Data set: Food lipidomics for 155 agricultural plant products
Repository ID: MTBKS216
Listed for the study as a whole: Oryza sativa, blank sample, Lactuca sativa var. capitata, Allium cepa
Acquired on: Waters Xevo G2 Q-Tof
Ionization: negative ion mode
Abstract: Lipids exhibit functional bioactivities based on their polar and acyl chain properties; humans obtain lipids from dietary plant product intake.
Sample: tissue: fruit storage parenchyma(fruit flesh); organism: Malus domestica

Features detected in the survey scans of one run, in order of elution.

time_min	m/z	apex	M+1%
0.42	224.910	1.0e2	-
0.43	187.943	2.9e2	-
0.45	159.006	1.3e2	-
0.46	144.880	1.8e2	-
0.46	321.069	1.5e2	-
0.46	142.886	9.2e1	-
0.48	309.005	1.9e2	-
0.48	183.953	1.5e2	-
0.49	320.720	3.9e2	-
0.50	275.956	2.5e2	-
0.50	155.950	2.0e2	-
0.51	333.948	1.7e2	-
0.52	226.958	2.0e2	-
0.52	227.939	1.8e2	-
0.54	183.942	4.7e2	-
0.54	191.062	2.8e2	-
0.54	232.946	1.0e2	-
0.55	274.024	2.6e2	-
0.56	322.954	2.4e2	-
0.56	318.720	1.9e2	-
0.58	333.952	2.7e2	-
0.58	312.977	2.5e2	-
0.59	329.951	4.0e2	-
0.59	304.986	1.1e2	-
0.60	100.929	2.5e2	-
0.61	135.019	2.6e2	-
0.61	191.018	2.5e2	-
0.61	308.988	1.8e2	-
0.61	185.963	1.5e2	-
0.61	187.944	2.1e2	-
0.61	137.007	1.6e2	-
0.62	353.090	4.6e2	-
0.63	116.010	4.5e2	-
0.63	226.957	2.1e2	-
0.64	137.012	3.0e2	-
0.65	374.880	2.2e2	-
0.65	221.900	1.7e2	-
0.65	142.883	1.7e2	-
0.66	99.927	1.5e2	-
0.66	106.040	1.4e2	-
0.67	333.947	1.4e2	-
0.68	153.972	1.5e2	-
0.68	227.936	1.5e2	-
0.69	274.022	2.4e2	-
0.70	324.713	4.6e2	-
0.70	182.838	3.2e2	-
0.71	107.025	2.7e2	-
0.71	375.870	1.6e2	-
0.72	191.015	4.0e2	-
0.72	187.942	1.8e2	-
0.74	116.005	1.9e2	-
0.76	322.713	3.6e2	-
0.76	144.882	3.6e2	-
0.76	293.174	3.1e2	-
0.77	142.881	2.3e2	-
0.78	353.088	2.2e2	-
0.79	322.718	3.2e2	-
0.79	322.957	2.1e2	-
0.80	155.952	2.2e2	-
0.81	320.711	4.2e2	-
0.82	147.031	3.4e2	-
0.82	226.963	2.2e2	-
0.82	191.055	1.2e2	-
0.83	116.007	2.4e2	-
0.83	130.041	1.1e2	-
0.84	191.020	2.5e2	-
0.84	222.904	2.4e2	-
0.84	221.906	2.4e2	-
0.84	501.316	1.7e2	-
0.85	344.916	1.3e2	-
0.85	304.981	1.0e2	-
0.86	289.018	1.9e2	-
0.86	99.924	1.1e2	-
0.87	222.909	2.2e2	-
0.87	142.041	1.7e2	-
0.88	439.004	1.6e2	-
0.90	127.953	1.1e2	-
0.93	333.944	2.3e2	-
0.93	141.018	1.2e2	-
0.93	191.020	1.9e2	-
0.93	304.984	1.3e2	-
0.94	222.906	3.1e2	-
0.94	275.020	3.7e2	-
0.94	374.881	3.0e2	-
0.96	134.038	1.3e2	-
0.96	135.018	1.9e2	-
0.96	290.994	3.6e2	-
0.97	144.877	1.3e2	-
0.97	373.875	2.6e2	-
0.98	142.884	2.1e2	-
0.99	322.719	4.6e2	-
0.99	320.958	3.9e2	-
0.99	100.932	3.4e2	-
0.99	177.910	3.0e2	-
0.99	106.040	2.8e2	-
0.99	144.882	3.6e2	-
0.99	375.874	1.4e2	-
0.99	169.053	1.2e2	-
1.00	187.942	1.5e2	-
1.00	134.018	4.4e2	-
1.00	342.935	3.0e2	-
1.00	324.715	2.6e2	-
1.00	169.878	1.1e2	-
1.01	487.338	2.1e2	-
1.01	100.935	2.8e2	-
1.01	106.041	1.4e2	-
1.01	191.019	1.3e2	-
1.02	133.040	2.1e2	-
1.02	227.937	1.6e2	-
1.02	148.051	1.4e2	-
1.02	99.923	1.0e2	-
1.02	320.955	2.1e2	-
1.03	181.966	3.9e2	-
1.03	135.018	2.5e2	-
1.03	275.019	4.3e2	-
1.03	107.024	4.1e2	-
1.03	109.036	3.7e2	-
1.03	222.911	2.9e2	-
1.03	109.040	4.4e2	-
1.03	117.009	1.0e2	-
1.03	231.934	9.6e1	-
1.04	318.719	1.7e2	-
1.04	155.948	1.6e2	-
1.04	324.710	1.2e2	-
1.05	332.949	4.5e2	-
1.05	274.024	1.6e2	-
1.06	329.955	3.2e2	-
1.06	177.909	2.8e2	-
1.06	289.015	2.3e2	-
1.06	257.883	1.9e2	-
1.06	143.950	1.1e2	-
1.07	144.883	2.3e2	-
1.07	344.904	1.5e2	-
1.09	134.019	4.0e2	-
1.09	100.934	3.0e2	-
1.09	275.026	1.7e2	-
1.10	290.998	2.6e2	-
1.10	374.868	2.2e2	-
1.10	153.935	1.9e2	-
1.10	225.959	4.6e2	-
1.10	187.940	1.9e2	-
1.10	99.925	1.6e2	-
1.10	199.939	1.2e2	-
1.11	222.907	3.2e2	-
1.11	181.969	4.1e2	-
1.11	135.020	2.0e2	-
1.11	109.041	4.3e2	-
1.12	100.937	2.0e2	-
1.12	101.936	1.6e2	-
1.13	295.895	9.0e1	-
1.14	135.016	1.3e2	-
1.14	289.018	2.4e2	-
1.14	257.883	1.9e2	-
1.16	219.848	2.8e2	-
1.16	222.910	2.4e2	-
1.16	223.903	2.0e2	-
1.16	232.941	1.1e2	-
1.17	158.976	1.1e2	-
1.18	342.936	3.0e2	-
1.18	320.956	2.1e2	-
1.18	187.934	1.3e2	-
1.18	306.881	1.3e2	-
1.18	177.915	4.4e2	-
1.19	133.923	1.0e2	-
1.19	223.899	1.7e2	-
1.19	286.758	9.7e1	-
1.20	177.912	2.9e2	-
1.20	179.908	2.0e2	-
1.20	106.043	1.2e2	-
1.21	133.045	9.3e1	-
1.22	134.018	3.2e2	-
1.22	342.939	2.2e2	-
1.22	191.056	1.1e2	-
1.22	111.010	1.0e2	-
1.22	486.329	1.4e2	-
1.23	320.957	3.2e2	-
1.23	187.942	2.8e2	-
1.23	107.028	2.7e2	-
1.23	225.958	3.6e2	-
1.23	158.979	2.4e2	-
1.23	191.017	1.6e2	-
1.23	332.952	3.3e2	-
1.24	227.938	1.5e2	-
1.24	134.015	3.7e2	-
1.24	116.006	2.0e2	-
1.24	182.840	1.9e2	-
1.25	144.881	2.9e2	-
1.25	223.904	2.5e2	-
1.25	134.867	1.4e2	-
1.25	232.941	2.6e2	-
1.25	142.879	1.1e2	-
1.26	147.030	2.2e2	-
1.26	223.900	1.5e2	-
1.27	119.026	1.3e2	-
1.28	123.056	1.8e2	-
1.28	116.008	1.6e2	-
1.28	304.986	1.1e2	-
1.29	324.717	3.7e2	-
1.31	147.027	2.2e2	-
1.31	127.954	1.7e2	-
1.31	219.846	1.6e2	-
1.32	222.908	4.0e2	-
1.33	134.019	2.3e2	-
1.33	223.898	9.9e1	-
1.33	107.027	9.5e1	-
1.34	324.706	2.6e2	-
1.34	353.091	2.2e2	-
1.34	181.972	1.9e2	-
1.34	320.955	1.9e2	-
1.35	137.007	1.6e2	-
1.35	137.012	1.5e2	-
1.35	130.043	1.3e2	-
1.36	374.871	1.2e2	-
1.36	221.842	9.7e1	-
1.36	191.018	2.4e2	-
1.36	116.008	1.1e2	-
1.37	121.038	2.9e2	-
1.37	222.912	2.1e2	-
1.37	225.960	3.9e2	-
1.37	144.883	2.4e2	-
1.37	160.843	9.1e1	-
1.38	177.909	3.3e2	-
1.38	116.928	1.0e2	-
1.38	299.204	1.8e2	-
1.38	144.922	1.8e2	-
1.39	181.966	2.9e2	-
1.40	137.006	1.1e2	-
1.40	109.040	4.6e2	-
1.41	135.016	2.5e2	-
1.41	290.995	4.2e2	-
1.42	219.846	1.6e2	-
1.42	134.016	1.6e2	-
1.43	324.712	3.5e2	-
1.43	289.013	2.9e2	-
1.43	257.878	1.8e2	-
1.43	197.810	1.7e2	-
1.43	342.945	1.8e2	-
1.43	120.059	1.5e2	-
1.44	148.048	1.8e2	-
1.44	183.946	1.6e2	-
1.44	148.055	2.1e2	-
1.44	158.975	1.6e2	-
1.45	116.007	1.5e2	-
1.45	299.204	1.2e2	-
1.46	107.025	1.8e2	-
1.46	177.911	4.4e2	-
1.46	181.970	2.2e2	-
1.47	320.957	2.5e2	-
1.47	332.956	1.6e2	-
1.47	144.924	1.2e2	-
1.47	320.720	3.9e2	-
1.47	109.037	3.2e2	-
1.47	109.045	2.0e2	-
1.47	219.843	1.5e2	-
1.48	191.020	2.4e2	-
1.48	187.939	2.0e2	-
1.48	99.926	1.9e2	-
1.48	134.019	1.8e2	-
1.48	325.187	3.6e2	-
1.48	289.016	2.8e2	-
1.48	106.046	1.7e2	-
1.49	259.879	2.6e2	-
1.49	226.956	2.0e2	-
1.49	187.943	2.3e2	-
1.50	182.837	1.9e2	-
1.52	142.885	2.2e2	-
1.52	332.947	3.6e2	-
1.52	318.724	1.8e2	-
1.52	133.922	1.4e2	-
1.53	342.930	2.6e2	-
1.53	318.715	1.2e2	-
1.53	169.874	1.0e2	-
1.53	223.900	2.8e2	-
1.54	322.719	3.4e2	-
1.54	158.976	3.4e2	-
1.54	147.032	2.3e2	-
1.54	324.713	2.2e2	-
1.55	134.018	4.0e2	-
1.55	197.813	1.8e2	-
1.55	187.939	9.7e1	-
1.55	159.977	2.1e2	-
1.55	257.879	2.0e2	-
1.55	289.020	2.5e2	-
1.55	142.878	1.5e2	-
1.56	219.845	2.4e2	-
1.56	225.954	2.1e2	-
1.56	195.815	1.0e2	-
1.57	116.930	1.2e2	-
1.57	191.024	1.2e2	-
1.58	332.955	9.4e1	-
1.58	225.959	3.1e2	-
1.58	227.942	1.2e2	-
1.59	219.848	2.0e2	-
1.60	181.967	3.2e2	-
1.60	666.058	3.8e2	-
1.60	133.926	2.6e2	-
1.60	134.019	1.8e2	-
1.60	318.721	1.3e2	-
1.61	142.880	4.4e2	-
1.61	134.037	2.2e2	-
1.61	107.026	1.6e2	-
1.61	116.011	1.4e2	-
1.62	99.927	2.3e2	-
1.62	219.841	3.1e2	-
1.63	147.029	1.2e2	-
1.63	179.909	2.1e2	-
1.63	153.933	1.4e2	-
1.63	183.947	2.0e2	-
1.64	222.909	4.3e2	-
1.64	224.902	1.4e2	-
1.65	322.714	3.5e2	-
1.65	666.052	3.0e2	-
1.65	299.204	2.2e2	-
1.65	134.015	1.5e2	-
1.65	197.811	2.8e2	-
1.65	126.949	1.3e2	-
1.66	324.714	3.0e2	-
1.67	691.431	9.7e1	-
1.67	158.980	1.4e2	-
1.68	116.929	2.3e2	-
1.68	187.940	2.2e2	-
1.68	342.934	2.0e2	-
1.68	137.011	2.0e2	-
1.68	123.056	1.1e2	-
1.68	143.954	9.3e1	-
1.68	306.889	1.5e2	-
1.68	144.923	1.1e2	-
1.68	106.040	1.7e2	-
1.68	134.038	1.4e2	-
1.69	116.022	2.4e2	-
1.69	667.056	2.0e2	-
1.69	224.910	1.9e2	-
1.69	191.021	1.4e2	-
1.69	146.877	9.2e1	-
1.70	257.875	2.2e2	-
1.70	99.926	1.6e2	-
1.70	197.806	1.5e2	-
1.71	289.013	2.5e2	-
1.71	144.884	1.8e2	-
1.72	257.820	9.5e1	-
1.72	170.938	1.3e2	-
1.73	320.951	3.6e2	-
1.73	144.877	1.3e2	-
1.73	177.911	3.6e2	-
1.73	219.851	3.4e2	-
1.74	191.018	2.2e2	-
1.74	158.976	4.2e2	-
1.74	324.709	2.3e2	-
1.74	135.022	1.2e2	-
1.75	144.923	2.6e2	-
1.75	225.956	2.2e2	-
1.76	290.996	1.6e2	-
1.76	471.352	4.5e2	-
1.77	101.935	1.4e2	-
1.77	134.016	1.9e2	-
1.77	181.969	1.7e2	-
1.78	289.019	3.4e2	-
1.78	136.050	3.0e2	-
1.78	223.900	2.6e2	-
1.78	332.952	1.9e2	-
1.79	182.836	1.8e2	-
1.79	121.040	1.4e2	-
1.80	195.811	3.0e2	-
1.80	320.957	2.6e2	-
1.81	133.922	1.4e2	-
1.81	340.198	1.3e2	-
1.82	619.301	2.2e2	-
1.82	257.883	2.0e2	-
1.82	144.920	1.7e2	-
1.83	289.011	3.4e2	-
1.83	222.912	3.3e2	-
1.84	219.851	2.8e2	-
1.85	101.940	1.8e2	-
1.86	257.880	2.5e2	-
1.87	109.045	4.1e2	-
1.87	176.983	1.5e2	-
1.87	158.977	3.7e2	-
1.87	153.942	1.1e2	-
1.88	322.965	1.0e2	-
1.89	320.718	3.4e2	-
1.89	695.466	1.9e2	-
1.89	342.937	1.9e2	-
1.89	322.722	3.5e2	-
1.89	179.911	1.6e2	-
1.90	222.910	2.7e2	-
1.90	197.805	2.6e2	-
1.90	106.042	1.2e2	-
1.90	200.865	9.8e1	-
1.90	134.022	2.9e2	-
1.90	191.020	1.9e2	-
1.91	221.901	4.1e2	-
1.91	148.050	1.4e2	-
1.91	134.038	2.3e2	-
1.91	289.017	1.9e2	-
1.92	136.052	1.2e2	-
1.92	107.028	1.9e2	-
1.93	223.906	2.4e2	-
1.93	195.817	2.0e2	-
1.93	144.929	1.3e2	-
1.93	257.820	1.1e2	-
